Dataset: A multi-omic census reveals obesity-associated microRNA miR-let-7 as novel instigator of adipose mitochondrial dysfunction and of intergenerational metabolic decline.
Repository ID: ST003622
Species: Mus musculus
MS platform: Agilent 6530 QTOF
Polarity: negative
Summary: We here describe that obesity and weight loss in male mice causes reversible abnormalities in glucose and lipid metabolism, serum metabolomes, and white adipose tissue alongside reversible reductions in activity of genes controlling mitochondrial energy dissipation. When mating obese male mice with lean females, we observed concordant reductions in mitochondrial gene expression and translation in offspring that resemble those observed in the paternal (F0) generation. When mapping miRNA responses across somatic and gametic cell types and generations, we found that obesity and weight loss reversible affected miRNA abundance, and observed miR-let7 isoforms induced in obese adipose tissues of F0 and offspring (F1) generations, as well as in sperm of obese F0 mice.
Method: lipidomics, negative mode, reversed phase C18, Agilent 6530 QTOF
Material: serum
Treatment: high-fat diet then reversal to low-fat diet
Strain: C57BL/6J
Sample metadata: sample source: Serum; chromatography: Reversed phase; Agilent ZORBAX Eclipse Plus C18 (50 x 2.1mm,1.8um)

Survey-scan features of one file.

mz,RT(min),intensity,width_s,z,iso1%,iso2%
212.103,12.46,1.4e3,26,-,-,-
997.011,12.46,1.2e3,43,-,-,-
469.205,12.47,2.5e3,9,-,-,-
301.016,12.47,1.3e3,4,-,-,-
958.979,12.47,1.2e3,55,-,-,-
687.005,12.48,1.8e3,62,-,-,-
560.993,12.48,1.4e3,8,-,-,-
483.138,12.48,1.1e3,10,-,-,-
523.002,12.49,1.8e3,30,-,-,-
239.002,12.49,1.4e3,17,-,-,-
962.043,12.49,1.1e3,28,-,-,-
404.999,12.49,1.1e3,5,-,-,-
593.023,12.51,2.3e3,114,-,-,-
253.036,12.51,2.0e3,26,-,-,-
134.050,12.51,1.4e3,12,-,-,-
239.005,12.51,1.4e3,5,-,-,-
337.236,12.51,1.3e3,3,-,-,-
650.999,12.51,1.3e3,51,-,-,-
202.034,12.51,1.2e3,16,-,-,-
467.009,12.51,1.2e3,46,-,-,-
233.038,12.51,1.1e3,8,-,-,-
325.187,12.52,1.5e3,44,-,-,-
139.009,12.52,1.2e3,19,-,-,-
422.995,12.52,1.2e3,8,-,-,-
611.011,12.52,1.7e3,33,-,-,-
663.040,12.52,1.5e3,18,-,-,-
195.085,12.52,1.3e3,3,-,-,-
421.159,12.52,1.3e3,3,-,-,-
1031.006,12.52,1.1e3,13,-,-,-
932.996,12.52,1.1e3,23,-,-,-
226.002,12.53,1.8e3,5,-,-,-
271.090,12.53,1.6e3,19,-,-,-
282.254,12.53,1.5e3,8,-,-,-
520.970,12.54,2.2e3,58,-,-,-
725.000,12.54,1.7e3,24,-,-,-
693.010,12.54,1.6e3,11,-,-,-
146.972,12.54,1.5e3,4,-,-,-
874.028,12.54,1.4e3,37,-,-,-
270.094,12.54,1.4e3,20,-,-,-
155.004,12.55,2.6e3,7,-,-,-
100.999,12.55,1.8e3,7,-,-,-
478.992,12.55,1.5e3,41,-,-,-
1119.024,12.55,1.1e3,22,-,-,-
529.016,12.57,2.1e3,3,-,-,-
551.213,12.57,2.0e3,2,-,-,-
1119.032,12.57,1.3e3,22,-,-,-
373.204,12.57,1.2e3,6,-,-,-
657.016,12.57,1.1e3,18,-,-,-
382.140,12.57,1.1e3,3,-,-,-
155.033,12.58,1.8e3,10,-,-,-
203.035,12.58,1.8e3,17,-,-,-
636.016,12.58,1.7e3,32,-,-,-
179.062,12.58,1.3e3,7,-,-,-
423.133,12.58,1.2e3,6,-,-,-
311.171,12.59,1.5e3,23,-,-,-
198.049,12.59,1.4e3,9,-,-,-
422.998,12.59,1.2e3,10,-,-,-
337.231,12.59,1.1e3,14,-,-,-
457.001,12.60,2.1e3,55,-,-,-
219.010,12.60,1.4e3,19,-,-,-
403.126,12.60,1.1e3,11,-,-,-
693.016,12.61,1.4e3,5,-,-,-
363.254,12.61,1.2e3,67,-,-,-
217.127,12.61,1.9e3,7,-,-,-
717.041,12.62,1.7e3,7,-,-,-
769.005,12.62,1.4e3,76,-,-,-
1094.984,12.62,1.2e3,57,-,-,-
486.998,12.63,1.1e3,8,-,-,-
101.005,12.64,2.3e3,4,-,-,-
635.036,12.64,2.0e3,74,-,-,-
309.176,12.64,1.6e3,27,-,-,-
620.030,12.64,1.4e3,49,-,-,-
909.013,12.64,1.1e3,18,-,-,-
410.317,12.65,1.2e3,69,-,-,-
198.044,12.65,1.1e3,9,-,-,-
384.939,12.65,1.1e3,5,-,-,-
241.099,12.66,1.3e3,21,-,-,-
978.996,12.66,1.1e3,20,-,-,-
581.395,12.66,1.2e3,51,-,-,-
551.221,12.67,2.0e3,6,-,-,-
745.029,12.67,1.5e3,20,-,-,-
449.020,12.67,1.4e3,30,-,-,-
423.127,12.67,1.4e3,10,-,-,-
367.028,12.67,1.2e3,6,-,-,-
240.102,12.68,2.4e3,94,-,-,-
101.001,12.68,2.0e3,6,-,-,-
693.004,12.68,1.7e3,4,-,-,-
169.063,12.68,1.2e3,7,-,-,-
113.074,12.69,3.1e3,17,-,-,-
529.010,12.69,2.1e3,6,-,-,-
358.999,12.70,2.1e3,34,-,-,-
233.034,12.70,1.4e3,35,-,-,-
299.146,12.70,1.3e3,9,-,-,-
650.995,12.70,1.2e3,15,-,-,-
182.994,12.70,1.2e3,12,-,-,-
881.032,12.70,1.1e3,4,-,-,-
212.099,12.71,1.3e3,10,-,-,-
337.236,12.71,1.2e3,14,-,-,-
384.177,12.71,1.1e3,23,-,-,-
799.033,12.72,1.3e3,27,-,-,-
947.016,12.72,1.1e3,14,-,-,-
203.106,12.73,1.3e3,23,-,-,-
538.025,12.73,1.1e3,4,-,-,-
447.018,12.74,2.7e3,5,-,-,-
159.080,12.75,2.6e3,18,-,-,-
359.001,12.75,2.0e3,2,-,-,-
174.006,12.77,1.5e3,67,-,-,-
241.100,12.77,1.1e3,4,-,-,-
622.006,12.77,1.1e3,41,-,-,-
848.982,12.78,1.4e3,4,-,-,-
423.124,12.78,1.4e3,3,-,-,-
520.909,12.79,2.3e3,2,-,-,-
217.126,12.79,1.9e3,7,-,-,-
383.014,12.79,1.2e3,29,-,-,-
469.208,12.81,2.8e3,9,-,-,-
469.276,12.81,1.7e3,3,-,-,-
197.967,12.81,1.4e3,89,-,-,-
711.023,12.81,1.4e3,13,-,-,-
301.010,12.81,1.4e3,30,-,-,-
363.141,12.81,1.3e3,35,-,-,-
274.967,12.81,1.2e3,14,-,-,-
401.133,12.81,1.2e3,32,-,-,-
155.004,12.81,2.8e3,91,-,-,-
382.134,12.81,1.4e3,8,-,-,-
151.002,12.81,1.3e3,13,-,-,-
179.065,12.81,1.2e3,10,-,-,-
792.870,12.81,1.1e3,4,-,-,-
676.993,12.81,1.1e3,9,-,-,-
531.007,12.82,1.7e3,11,-,-,-
374.998,12.82,1.7e3,10,-,-,-
465.018,12.82,1.5e3,16,-,-,-
221.007,12.82,1.3e3,4,-,-,-
941.011,12.82,1.1e3,32,-,-,-
421.154,12.82,1.1e3,4,-,-,-
604.998,12.83,1.8e3,5,-,-,-
947.022,12.83,1.2e3,9,-,-,-
827.019,12.83,1.1e3,17,-,-,-
1142.992,12.83,1.1e3,5,-,-,-
174.008,12.84,1.2e3,5,-,-,-
389.294,12.85,1.7e3,28,-,-,-
212.099,12.85,1.4e3,10,-,-,-
390.009,12.86,2.5e3,4,-,-,-
282.978,12.86,2.2e3,7,-,-,-
375.182,12.86,1.6e3,12,-,-,-
202.036,12.86,1.3e3,2,-,-,-
793.009,12.86,1.2e3,14,-,-,-
702.034,12.86,1.2e3,5,-,-,-
198.045,12.86,1.1e3,3,-,-,-
611.017,12.86,2.0e3,3,-,-,-
718.018,12.86,1.6e3,62,-,-,-
102.937,12.86,1.2e3,21,-,-,-
174.004,12.86,1.2e3,4,-,-,-
875.016,12.86,1.1e3,16,-,-,-
449.014,12.87,1.7e3,4,-,-,-
692.000,12.87,1.1e3,38,-,-,-
813.017,12.89,1.8e3,117,-,-,-
446.206,12.90,1.5e3,36,-,-,-
189.090,12.90,1.1e3,29,-,-,-
551.280,12.90,1.2e3,4,-,-,-
527.996,12.90,1.1e3,32,-,-,-
274.966,12.90,1.1e3,15,-,-,-
159.080,12.91,2.6e3,4,-,-,-
256.239,12.91,1.8e3,113,-,-,-
239.003,12.91,1.4e3,21,-,-,-
447.020,12.92,3.0e3,11,-,-,-
977.010,12.92,1.2e3,39,-,-,-
373.203,12.92,1.1e3,4,-,-,-
198.045,12.92,1.1e3,7,-,-,-
253.035,12.93,2.1e3,20,-,-,-
423.124,12.93,1.4e3,7,-,-,-
192.961,12.93,1.2e3,9,-,-,-
203.034,12.94,2.0e3,24,-,-,-
151.004,12.94,1.2e3,9,-,-,-
309.178,12.95,1.6e3,28,-,-,-
299.145,12.95,1.2e3,3,-,-,-
384.176,12.95,1.2e3,27,-,-,-
241.099,12.96,1.4e3,3,-,-,-
949.009,12.96,1.3e3,65,-,-,-
792.861,12.96,1.2e3,14,-,-,-
487.308,12.97,1.9e3,144,-,-,-
265.153,12.97,1.6e3,5,-,-,-
859.014,12.97,1.3e3,162,-,-,-
181.072,12.97,1.2e3,5,-,-,-
179.064,12.97,1.1e3,6,-,-,-
1648.975,12.97,1.1e3,5,-,-,-
101.002,12.98,2.4e3,12,-,-,-
531.013,12.98,1.9e3,17,-,-,-
155.033,12.98,1.9e3,9,-,-,-
657.018,12.98,1.2e3,34,-,-,-
551.220,12.99,2.2e3,12,-,-,-
814.995,12.99,1.5e3,90,-,-,-
799.035,12.99,1.4e3,18,-,-,-
227.205,12.99,1.3e3,97,-,-,-
711.025,12.99,1.2e3,7,-,-,-
1031.006,12.99,1.2e3,9,-,-,-
704.011,12.99,1.1e3,18,-,-,-
353.212,13.00,1.4e3,22,-,-,-
560.995,13.00,1.3e3,59,-,-,-
142.119,13.00,1.3e3,8,-,-,-
311.170,13.02,1.8e3,24,-,-,-
